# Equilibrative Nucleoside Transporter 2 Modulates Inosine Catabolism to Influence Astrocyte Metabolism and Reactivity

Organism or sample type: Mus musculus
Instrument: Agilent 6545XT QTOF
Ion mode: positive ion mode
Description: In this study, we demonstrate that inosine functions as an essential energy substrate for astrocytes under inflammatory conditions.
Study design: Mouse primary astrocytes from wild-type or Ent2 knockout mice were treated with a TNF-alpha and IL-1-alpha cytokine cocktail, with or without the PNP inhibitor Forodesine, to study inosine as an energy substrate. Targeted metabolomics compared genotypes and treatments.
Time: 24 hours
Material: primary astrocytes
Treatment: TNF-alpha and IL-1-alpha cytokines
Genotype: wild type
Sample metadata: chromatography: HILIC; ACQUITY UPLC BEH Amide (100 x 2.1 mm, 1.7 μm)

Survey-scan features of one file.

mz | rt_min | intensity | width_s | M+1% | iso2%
359.123 | 10.57 | 7.1e2 | 169 | - | -
447.343 | 10.57 | 3.9e2 | 77 | - | -
111.044 | 10.57 | 3.1e2 | 5 | - | -
170.118 | 10.57 | 2.6e2 | 4 | - | -
121.040 | 10.59 | 2.6e2 | 12 | - | -
183.102 | 10.60 | 2.6e2 | 5 | - | -
100.076 | 10.61 | 4.2e2 | 26 | - | -
165.054 | 10.62 | 3.1e2 | 14 | - | -
143.154 | 10.63 | 3.5e2 | 22 | - | -
116.071 | 10.63 | 3.4e2 | 28 | - | -
83.050 | 10.63 | 2.6e2 | 5 | - | -
125.071 | 10.64 | 3.1e2 | 11 | - | -
137.097 | 10.66 | 3.9e2 | 24 | - | -
107.086 | 10.66 | 3.5e2 | 5 | - | -
142.142 | 10.66 | 3.5e2 | 8 | - | -
130.142 | 10.66 | 2.5e2 | 4 | - | -
153.138 | 10.67 | 4.4e2 | 36 | - | -
124.076 | 10.67 | 4.1e2 | 11 | - | -
438.100 | 10.67 | 3.1e2 | 3 | - | -
223.045 | 10.67 | 5.0e2 | 137 | - | -
121.064 | 10.67 | 2.7e2 | 5 | - | -
320.873 | 10.68 | 3.3e2 | 2 | - | -
98.975 | 10.68 | 3.1e2 | 14 | - | -
70.066 | 10.69 | 4.2e2 | 25 | - | -
436.111 | 10.69 | 3.5e2 | 8 | - | -
427.376 | 10.70 | 2.9e2 | 5 | - | -
119.087 | 10.71 | 3.8e2 | 9 | - | -
123.117 | 10.73 | 3.9e2 | 4 | - | -
170.118 | 10.73 | 3.1e2 | 7 | - | -
619.181 | 10.73 | 2.7e2 | 5 | - | -
182.081 | 10.74 | 4.4e2 | 47 | - | -
136.062 | 10.74 | 3.4e2 | 12 | - | -
195.138 | 10.75 | 3.0e2 | 6 | - | -
152.070 | 10.78 | 4.1e2 | 33 | - | -
438.099 | 10.78 | 2.9e2 | 4 | - | -
109.064 | 10.80 | 4.8e2 | 38 | - | -
320.873 | 10.81 | 2.5e2 | 6 | - | -
108.044 | 10.82 | 3.3e2 | 3 | - | -
143.154 | 10.82 | 3.2e2 | 3 | - | -
138.951 | 10.82 | 4.6e2 | 107 | - | -
115.076 | 10.83 | 2.9e2 | 7 | - | -
203.223 | 10.85 | 4.7e2 | 99 | - | -
108.080 | 10.85 | 2.6e2 | 3 | - | -
430.160 | 10.87 | 3.0e2 | 12 | - | -
121.040 | 10.87 | 3.0e2 | 9 | - | -
436.112 | 10.88 | 3.5e2 | 11 | - | -
251.982 | 10.88 | 3.3e2 | 21 | - | -
281.048 | 10.89 | 7.7e2 | 144 | - | -
111.081 | 10.89 | 5.6e2 | 12 | - | -
427.376 | 10.90 | 2.9e2 | 5 | - | -
55.054 | 10.92 | 4.0e2 | 16 | - | -
108.080 | 10.92 | 2.8e2 | 7 | - | -
391.284 | 10.93 | 3.3e2 | 9 | - | -
130.142 | 10.93 | 2.9e2 | 3 | - | -
183.102 | 10.93 | 2.8e2 | 7 | - | -
124.076 | 10.94 | 4.6e2 | 8 | - | -
82.914 | 10.96 | 5.6e2 | 382 | - | -
154.086 | 10.96 | 2.7e2 | 3 | - | -
143.154 | 10.97 | 3.4e2 | 7 | - | -
130.141 | 10.99 | 2.6e2 | 4 | - | -
100.076 | 11.00 | 4.9e2 | 47 | - | -
157.169 | 11.01 | 2.8e2 | 3 | - | -
107.086 | 11.02 | 3.8e2 | 11 | - | -
129.102 | 11.02 | 3.5e2 | 15 | - | -
116.071 | 11.02 | 3.2e2 | 7 | - | -
436.111 | 11.03 | 3.3e2 | 4 | - | -
182.081 | 11.04 | 4.1e2 | 31 | - | -
70.066 | 11.04 | 3.4e2 | 2 | - | -
154.086 | 11.04 | 3.3e2 | 9 | - | -
180.998 | 11.06 | 6.6e2 | 178 | - | -
152.070 | 11.06 | 3.8e2 | 9 | - | -
155.108 | 11.06 | 2.8e2 | 4 | - | -
95.060 | 11.06 | 2.6e2 | 4 | - | -
124.076 | 11.06 | 4.0e2 | 6 | - | -
427.377 | 11.07 | 2.7e2 | 6 | - | -
138.951 | 11.08 | 3.6e2 | 13 | - | -
184.073 | 11.10 | 3.1e2 | 14 | - | -
128.070 | 11.11 | 4.5e2 | 192 | - | -
123.117 | 11.11 | 3.1e2 | 8 | - | -
382.876 | 11.11 | 2.3e2 | 4 | - | -
85.065 | 11.12 | 2.7e2 | 8 | - | -
165.054 | 11.13 | 2.9e2 | 7 | - | -
619.180 | 11.15 | 3.0e2 | 17 | - | -
251.982 | 11.16 | 2.8e2 | 2 | - | -
137.097 | 11.16 | 3.6e2 | 6 | - | -
337.142 | 11.16 | 3.4e2 | 6 | - | -
121.040 | 11.16 | 3.4e2 | 18 | - | -
116.071 | 11.19 | 3.2e2 | 12 | - | -
107.086 | 11.20 | 4.0e2 | 23 | - | -
70.065 | 11.21 | 2.7e2 | 4 | - | -
108.080 | 11.22 | 3.4e2 | 12 | - | -
157.169 | 11.22 | 2.7e2 | 3 | - | -
288.087 | 11.23 | 2.5e2 | 4 | - | -
193.122 | 11.24 | 2.7e2 | 7 | - | -
71.086 | 11.26 | 2.5e2 | 3 | - | -
195.122 | 11.27 | 3.3e2 | 13 | - | -
382.877 | 11.27 | 2.9e2 | 5 | - | -
160.900 | 11.27 | 2.9e2 | 3 | - | -
154.086 | 11.27 | 2.7e2 | 2 | - | -
123.117 | 11.30 | 3.2e2 | 2 | - | -
98.061 | 11.30 | 3.0e2 | 4 | - | -
137.097 | 11.31 | 4.2e2 | 11 | - | -
400.350 | 11.31 | 3.2e2 | 8 | - | -
267.119 | 11.35 | 3.0e2 | 3 | - | -
149.024 | 11.36 | 9.8e2 | 187 | - | -
138.951 | 11.36 | 3.4e2 | 7 | - | -
55.054 | 11.36 | 4.9e2 | 20 | - | -
84.045 | 11.36 | 4.8e2 | 111 | - | -
183.102 | 11.36 | 3.7e2 | 5 | - | -
114.092 | 11.36 | 3.4e2 | 5 | - | -
425.362 | 11.39 | 7.0e2 | 27 | - | -
111.080 | 11.39 | 6.0e2 | 27 | - | -
237.194 | 11.40 | 3.6e2 | 11 | - | -
123.055 | 11.40 | 3.5e2 | 18 | - | -
112.076 | 11.41 | 3.9e2 | 17 | - | -
108.080 | 11.41 | 3.6e2 | 4 | - | -
70.065 | 11.41 | 3.3e2 | 6 | - | -
125.071 | 11.42 | 3.7e2 | 7 | - | -
123.117 | 11.42 | 3.0e2 | 17 | - | -
136.062 | 11.43 | 3.7e2 | 10 | - | -
419.087 | 11.44 | 2.8e2 | 10 | - | -
421.328 | 11.45 | 8.7e2 | 149 | - | -
438.100 | 11.45 | 4.5e2 | 87 | - | -
111.044 | 11.46 | 4.1e2 | 25 | - | -
447.343 | 11.46 | 9.2e2 | 20 | - | -
399.346 | 11.47 | 9.0e2 | 142 | - | -
449.358 | 11.47 | 5.9e2 | 27 | - | -
152.070 | 11.48 | 4.3e2 | 66 | - | -
116.071 | 11.48 | 3.5e2 | 8 | - | -
98.975 | 11.49 | 3.6e2 | 16 | - | -
337.141 | 11.50 | 2.9e2 | 4 | - | -
142.122 | 11.51 | 3.1e2 | 8 | - | -
166.086 | 11.51 | 3.1e2 | 8 | - | -
139.094 | 11.51 | 2.9e2 | 8 | - | -
109.064 | 11.52 | 4.8e2 | 53 | - | -
124.076 | 11.52 | 4.0e2 | 19 | - | -
463.317 | 11.53 | 3.1e2 | 21 | - | -
137.097 | 11.54 | 3.9e2 | 9 | - | -
196.169 | 11.54 | 3.0e2 | 3 | - | -
121.064 | 11.56 | 2.3e2 | 3 | - | -
111.044 | 11.56 | 3.1e2 | 2 | - | -
244.932 | 11.56 | 2.9e2 | 5 | - | -
182.081 | 11.57 | 3.7e2 | 10 | - | -
112.095 | 11.60 | 2.7e2 | 7 | - | -
680.478 | 11.61 | 3.9e2 | 14 | - | -
111.055 | 11.61 | 2.8e2 | 3 | - | -
55.054 | 11.62 | 3.9e2 | 5 | - | -
140.126 | 11.62 | 2.7e2 | 6 | - | -
124.086 | 11.62 | 2.6e2 | 4 | - | -
170.116 | 11.62 | 2.6e2 | 3 | - | -
125.096 | 11.63 | 3.9e2 | 6 | - | -
112.076 | 11.63 | 3.5e2 | 24 | - | -
111.044 | 11.63 | 3.2e2 | 4 | - | -
288.289 | 11.67 | 3.4e2 | 5 | - | -
136.062 | 11.67 | 3.3e2 | 14 | - | -
203.223 | 11.68 | 2.6e2 | 5 | - | -
244.932 | 11.69 | 3.1e2 | 5 | - | -
94.065 | 11.70 | 3.5e2 | 7 | - | -
155.107 | 11.70 | 3.1e2 | 4 | - | -
195.122 | 11.71 | 4.2e2 | 18 | - | -
193.122 | 11.72 | 2.4e2 | 5 | - | -
118.122 | 11.73 | 2.7e2 | 4 | - | -
55.054 | 11.74 | 3.6e2 | 6 | - | -
663.451 | 11.74 | 3.4e2 | 7 | - | -
183.102 | 11.75 | 3.6e2 | 20 | - | -
382.876 | 11.75 | 2.4e2 | 6 | - | -
141.091 | 11.76 | 2.8e2 | 6 | - | -
288.289 | 11.76 | 3.1e2 | 5 | - | -
436.112 | 11.77 | 5.2e2 | 118 | - | -
684.200 | 11.77 | 3.1e2 | 3 | - | -
304.899 | 11.78 | 7.9e2 | 203 | - | -
109.101 | 11.78 | 6.4e2 | 366 | - | -
169.133 | 11.78 | 3.2e2 | 12 | - | -
85.065 | 11.79 | 2.7e2 | 10 | - | -
123.055 | 11.80 | 3.5e2 | 9 | - | -
157.169 | 11.80 | 3.3e2 | 15 | - | -
413.265 | 11.81 | 5.2e2 | 208 | - | -
619.180 | 11.81 | 5.1e2 | 89 | - | -
105.954 | 11.83 | 3.4e2 | 12 | - | -
155.107 | 11.84 | 3.0e2 | 4 | - | -
170.118 | 11.84 | 2.7e2 | 6 | - | -
74.096 | 11.85 | 4.0e2 | 6 | - | -
195.123 | 11.85 | 3.3e2 | 4 | - | -
114.092 | 11.85 | 3.0e2 | 4 | - | -
250.987 | 11.86 | 5.9e2 | 101 | - | -
121.039 | 11.86 | 2.3e2 | 3 | - | -
159.168 | 11.86 | 3.4e2 | 20 | - | -
322.909 | 11.86 | 2.8e2 | 5 | - | -
198.196 | 11.87 | 3.9e2 | 10 | - | -
71.086 | 11.88 | 2.4e2 | 5 | - | -
759.220 | 11.92 | 5.4e2 | 22 | - | -
108.080 | 11.92 | 3.0e2 | 13 | - | -
152.107 | 11.92 | 3.0e2 | 5 | - | -
85.065 | 11.93 | 3.1e2 | 2 | - | -
203.223 | 11.94 | 3.0e2 | 5 | - | -
124.085 | 11.95 | 3.0e2 | 9 | - | -
758.219 | 11.96 | 7.2e2 | 18 | - | -
760.218 | 11.96 | 4.1e2 | 15 | - | -
74.096 | 11.96 | 3.8e2 | 4 | - | -
111.080 | 11.98 | 5.6e2 | 9 | - | -
114.092 | 11.98 | 3.5e2 | 7 | - | -
125.096 | 11.98 | 3.1e2 | 9 | - | -
245.197 | 11.99 | 4.5e2 | 43 | - | -
85.065 | 12.00 | 3.4e2 | 2 | - | -
123.055 | 12.00 | 3.1e2 | 9 | - | -
155.107 | 12.01 | 3.5e2 | 3 | - | -
138.127 | 12.01 | 3.4e2 | 3 | - | -
253.142 | 12.01 | 2.8e2 | 3 | - | -
84.045 | 12.01 | 2.9e2 | 7 | - | -
100.076 | 12.02 | 4.8e2 | 31 | - | -
250.891 | 12.02 | 3.3e2 | 9 | - | -
123.117 | 12.03 | 4.0e2 | 25 | - | -
112.095 | 12.05 | 3.0e2 | 5 | - | -
181.124 | 12.06 | 2.6e2 | 3 | - | -
157.169 | 12.07 | 3.4e2 | 14 | - | -
832.236 | 12.08 | 2.7e2 | 9 | - | -
111.044 | 12.09 | 3.8e2 | 11 | - | -
124.077 | 12.11 | 5.8e2 | 38 | - | -
250.891 | 12.11 | 3.1e2 | 13 | - | -
169.133 | 12.11 | 3.4e2 | 12 | - | -
114.092 | 12.13 | 3.3e2 | 4 | - | -
111.055 | 12.13 | 2.7e2 | 6 | - | -
74.096 | 12.14 | 4.8e2 | 24 | - | -
244.932 | 12.14 | 3.4e2 | 17 | - | -
198.196 | 12.16 | 3.3e2 | 6 | - | -
138.127 | 12.16 | 2.6e2 | 3 | - | -
203.222 | 12.17 | 3.6e2 | 7 | - | -
155.107 | 12.20 | 3.7e2 | 11 | - | -
118.122 | 12.20 | 3.4e2 | 3 | - | -
139.051 | 12.21 | 7.8e2 | 112 | - | -
141.091 | 12.21 | 3.3e2 | 2 | - | -
225.131 | 12.21 | 3.0e2 | 5 | - | -
94.065 | 12.22 | 3.5e2 | 4 | - | -
157.169 | 12.22 | 3.0e2 | 6 | - | -
114.091 | 12.22 | 2.9e2 | 3 | - | -
169.133 | 12.23 | 2.6e2 | 6 | - | -
108.081 | 12.24 | 2.9e2 | 4 | - | -
193.122 | 12.25 | 3.4e2 | 9 | - | -
85.084 | 12.25 | 3.2e2 | 11 | - | -
181.124 | 12.25 | 3.6e2 | 7 | - | -
137.097 | 12.26 | 4.1e2 | 9 | - | -
124.086 | 12.26 | 3.2e2 | 14 | - | -
195.122 | 12.27 | 3.2e2 | 14 | - | -
123.055 | 12.30 | 3.7e2 | 10 | - | -
113.045 | 12.30 | 3.8e2 | 4 | - | -
253.142 | 12.31 | 2.9e2 | 4 | - | -
159.168 | 12.32 | 3.2e2 | 4 | - | -
132.076 | 12.32 | 2.9e2 | 5 | - | -
111.055 | 12.34 | 3.5e2 | 8 | - | -
110.060 | 12.34 | 3.0e2 | 3 | - | -
114.092 | 12.36 | 3.0e2 | 4 | - | -
112.095 | 12.37 | 3.3e2 | 10 | - | -
181.124 | 12.39 | 4.9e2 | 19 | - | -
98.975 | 12.40 | 2.8e2 | 7 | - | -
169.133 | 12.40 | 2.8e2 | 4 | - | -
110.096 | 12.41 | 3.6e2 | 7 | - | -
138.127 | 12.41 | 3.5e2 | 13 | - | -
84.045 | 12.41 | 3.3e2 | 18 | - | -
135.081 | 12.41 | 2.8e2 | 5 | - | -
438.100 | 12.41 | 2.7e2 | 2 | - | -
141.091 | 12.42 | 3.1e2 | 5 | - | -
112.076 | 12.43 | 4.7e2 | 34 | - | -
179.106 | 12.43 | 2.6e2 | 5 | - | -
255.195 | 12.44 | 3.3e2 | 2 | - | -
142.122 | 12.45 | 6.9e2 | 91 | - | -
422.330 | 12.45 | 2.5e2 | 3 | - | -
157.169 | 12.45 | 3.8e2 | 18 | - | -
102.128 | 12.46 | 5.5e2 | 119 | - | -
183.102 | 12.46 | 4.8e2 | 108 | - | -
195.122 | 12.46 | 4.0e2 | 5 | - | -
125.096 | 12.47 | 4.2e2 | 6 | - | -
55.054 | 12.47 | 3.9e2 | 3 | - | -
85.085 | 12.47 | 3.2e2 | 5 | - | -
101.060 | 12.48 | 5.9e2 | 111 | - | -
113.045 | 12.48 | 2.9e2 | 3 | - | -
185.118 | 12.48 | 2.3e2 | 4 | - | -
124.086 | 12.49 | 5.5e2 | 19 | - | -
83.050 | 12.49 | 3.4e2 | 5 | - | -
132.076 | 12.49 | 3.2e2 | 5 | - | -
108.080 | 12.50 | 2.8e2 | 9 | - | -
444.403 | 12.50 | 2.7e2 | 5 | - | -
169.086 | 12.50 | 6.3e2 | 111 | - | -
203.222 | 12.50 | 2.8e2 | 5 | - | -
193.121 | 12.51 | 3.1e2 | 7 | - | -
113.060 | 12.52 | 6.4e2 | 93 | - | -
391.284 | 12.52 | 5.3e2 | 182 | - | -
141.092 | 12.52 | 3.2e2 | 4 | - | -
239.128 | 12.52 | 2.7e2 | 2 | - | -
95.086 | 12.53 | 9.5e2 | 141 | - | -
265.003 | 12.54 | 4.9e2 | 103 | - | -
202.105 | 12.56 | 6.1e2 | 67 | - | -
98.975 | 12.56 | 3.4e2 | 2 | - | -
170.117 | 12.57 | 3.1e2 | 3 | - | -
123.081 | 12.58 | 1.3e3 | 159 | - | -
109.064 | 12.58 | 5.1e2 | 12 | - | -
94.065 | 12.59 | 4.2e2 | 18 | - | -
195.122 | 12.59 | 4.0e2 | 7 | - | -
114.091 | 12.60 | 4.2e2 | 12 | - | -
100.082 | 12.60 | 3.0e2 | 7 | - | -
108.044 | 12.60 | 6.0e2 | 150 | - | -
245.197 | 12.60 | 2.9e2 | 8 | - | -
111.044 | 12.61 | 3.8e2 | 36 | - | -
84.045 | 12.61 | 3.7e2 | 17 | - | -
170.118 | 12.62 | 3.7e2 | 27 | - | -
108.080 | 12.62 | 2.8e2 | 3 | - | -
241.002 | 12.63 | 8.6e2 | 97 | - | -
111.055 | 12.63 | 4.3e2 | 5 | - | -
118.122 | 12.63 | 3.0e2 | 5 | - | -
153.091 | 12.64 | 5.2e2 | 211 | - | -
239.127 | 12.64 | 3.4e2 | 9 | - | -
253.142 | 12.64 | 3.1e2 | 6 | - | -
193.121 | 12.65 | 3.3e2 | 3 | - | -
97.065 | 12.65 | 1.2e3 | 275 | - | -
125.096 | 12.65 | 3.8e2 | 3 | - | -
119.086 | 12.66 | 5.4e2 | 146 | - | -
107.086 | 12.66 | 5.3e2 | 105 | - | -
463.317 | 12.66 | 3.4e2 | 37 | - | -
185.118 | 12.66 | 2.8e2 | 7 | - | -
255.195 | 12.66 | 2.5e2 | 3 | - | -
135.081 | 12.67 | 2.8e2 | 3 | - | -
132.077 | 12.69 | 3.4e2 | 2 | - | -
203.222 | 12.69 | 3.3e2 | 5 | - | -
213.992 | 12.70 | 3.8e2 | 28 | - | -
85.065 | 12.70 | 4.8e2 | 58 | - | -
123.117 | 12.70 | 4.2e2 | 65 | - | -
156.138 | 12.71 | 1.3e3 | 84 | - | -
181.125 | 12.71 | 4.6e2 | 6 | - | -
141.091 | 12.71 | 3.9e2 | 5 | - | -
180.102 | 12.72 | 3.6e2 | 39 | - | -
110.060 | 12.73 | 3.5e2 | 2 | - | -
211.133 | 12.74 | 3.5e2 | 41 | - | -
94.065 | 12.75 | 4.6e2 | 22 | - | -
320.873 | 12.75 | 4.5e2 | 106 | - | -
139.075 | 12.76 | 5.8e2 | 112 | - | -
152.070 | 12.76 | 5.0e2 | 123 | - | -
138.127 | 12.76 | 3.8e2 | 23 | - | -
55.054 | 12.76 | 3.8e2 | 11 | - | -
152.107 | 12.76 | 3.3e2 | 45 | - | -
118.122 | 12.76 | 3.1e2 | 4 | - | -
227.127 | 12.76 | 2.5e2 | 6 | - | -
137.097 | 12.78 | 5.5e2 | 5 | - | -
239.127 | 12.78 | 3.0e2 | 3 | - | -
155.070 | 12.79 | 5.3e2 | 238 | - | -
437.302 | 12.79 | 3.1e2 | 9 | - | -
185.118 | 12.79 | 2.9e2 | 5 | - | -
255.195 | 12.80 | 3.0e2 | 4 | - | -
155.107 | 12.80 | 4.7e2 | 39 | - | -
251.982 | 12.82 | 8.3e2 | 90 | - | -
109.064 | 12.83 | 5.8e2 | 13 | - | -
195.123 | 12.83 | 5.0e2 | 91 | - | -
85.084 | 12.84 | 3.4e2 | 6 | - | -
214.179 | 12.85 | 3.5e2 | 5 | - | -
245.197 | 12.85 | 3.0e2 | 9 | - | -
121.101 | 12.85 | 6.9e2 | 103 | - | -
55.054 | 12.89 | 3.6e2 | 16 | - | -
132.076 | 12.89 | 2.9e2 | 4 | - | -
181.124 | 12.90 | 3.8e2 | 19 | - | -
429.240 | 12.90 | 3.3e2 | 6 | - | -
114.092 | 12.90 | 3.3e2 | 4 | - | -
239.127 | 12.90 | 3.1e2 | 5 | - | -
253.141 | 12.90 | 2.5e2 | 4 | - | -
253.227 | 12.91 | 2.7e2 | 4 | - | -
196.169 | 12.92 | 9.5e2 | 74 | - | -
118.123 | 12.92 | 3.1e2 | 3 | - | -
81.070 | 12.93 | 1.1e3 | 125 | - | -
111.044 | 12.94 | 3.5e2 | 9 | - | -
102.091 | 12.95 | 3.3e2 | 24 | - | -
179.106 | 12.95 | 3.1e2 | 4 | - | -
83.050 | 12.97 | 3.8e2 | 6 | - | -
266.864 | 12.98 | 3.4e2 | 10 | - | -
124.086 | 12.99 | 5.6e2 | 96 | - | -
184.180 | 13.00 | 3.6e2 | 13 | - | -
117.110 | 13.01 | 9.2e2 | 58 | - | -
80.050 | 13.01 | 2.5e2 | 4 | - | -
195.138 | 13.02 | 5.9e2 | 80 | - | -
114.091 | 13.02 | 2.7e2 | 3 | - | -
125.096 | 13.04 | 3.6e2 | 6 | - | -
255.195 | 13.04 | 3.3e2 | 2 | - | -
109.064 | 13.05 | 4.8e2 | 6 | - | -
155.107 | 13.05 | 3.3e2 | 4 | - | -
245.196 | 13.05 | 2.8e2 | 6 | - | -
186.112 | 13.05 | 2.7e2 | 6 | - | -
167.107 | 13.06 | 1.1e3 | 131 | - | -
125.071 | 13.06 | 5.9e2 | 120 | - | -
136.062 | 13.06 | 4.4e2 | 112 | - | -
82.065 | 13.06 | 4.3e2 | 73 | - | -
393.286 | 13.07 | 4.2e2 | 132 | - | -
138.127 | 13.07 | 3.5e2 | 18 | - | -
137.106 | 13.07 | 3.5e2 | 4 | - | -
444.403 | 13.07 | 2.5e2 | 8 | - | -
141.091 | 13.08 | 3.7e2 | 17 | - | -
320.873 | 13.08 | 3.2e2 | 3 | - | -
124.076 | 13.09 | 6.4e2 | 34 | - | -
85.065 | 13.09 | 3.8e2 | 32 | - | -
123.055 | 13.09 | 3.7e2 | 4 | - | -
253.142 | 13.09 | 2.8e2 | 7 | - | -
137.097 | 13.11 | 3.8e2 | 3 | - | -
465.333 | 13.11 | 2.7e2 | 2 | - | -
103.086 | 13.13 | 7.9e2 | 133 | - | -
110.060 | 13.13 | 3.4e2 | 3 | - | -
